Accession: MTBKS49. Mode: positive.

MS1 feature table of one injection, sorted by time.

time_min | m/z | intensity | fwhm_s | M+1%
3.75 | 493.983 | 5.4e1 | 4 | -
3.75 | 479.988 | 5.0e1 | 3 | -
3.75 | 481.980 | 4.2e1 | 5 | -
3.75 | 157.006 | 1.1e2 | 3 | -
3.76 | 177.054 | 5.7e1 | 13 | -
3.76 | 380.836 | 3.6e1 | 15 | -
3.77 | 207.064 | 1.2e2 | 3 | -
3.78 | 140.995 | 5.6e1 | 22 | -
3.79 | 114.960 | 3.3e1 | 5 | -
3.81 | 487.181 | 5.3e1 | 2 | -
3.81 | 263.538 | 5.1e1 | 2 | -
3.81 | 484.139 | 3.6e1 | 4 | -
3.81 | 140.951 | 7.6e1 | 33 | -
3.83 | 147.932 | 5.2e1 | 13 | -
3.83 | 297.083 | 4.0e1 | 7 | -
3.86 | 415.110 | 7.0e1 | 4 | -
3.86 | 269.059 | 6.9e1 | 3 | -
3.86 | 382.098 | 6.5e1 | 3 | -
3.87 | 538.988 | 9.2e1 | 5 | -
3.87 | 452.030 | 8.3e1 | 3 | -
3.87 | 219.056 | 6.6e1 | 3 | -
3.87 | 381.107 | 5.4e1 | 3 | -
3.87 | 239.066 | 4.9e1 | 2 | -
3.87 | 558.189 | 4.8e1 | 2 | -
3.87 | 380.094 | 4.8e1 | 5 | -
3.88 | 431.105 | 8.0e1 | 5 | -
3.88 | 186.075 | 3.8e1 | 4 | -
3.90 | 207.065 | 9.1e1 | 3 | -
3.90 | 186.957 | 6.7e1 | 8 | -
3.90 | 322.019 | 3.8e1 | 3 | -
3.91 | 209.152 | 5.1e1 | 2 | -
3.91 | 125.967 | 3.6e1 | 3 | -
3.92 | 207.062 | 8.3e1 | 7 | -
3.92 | 403.115 | 3.8e1 | 6 | -
3.92 | 611.148 | 4.6e1 | 4 | -
3.93 | 140.953 | 6.6e1 | 3 | -
3.93 | 419.686 | 3.3e1 | 2 | -
3.94 | 489.123 | 6.3e1 | 3 | -
3.94 | 177.055 | 5.7e1 | 5 | -
3.94 | 838.372 | 4.0e1 | 4 | -
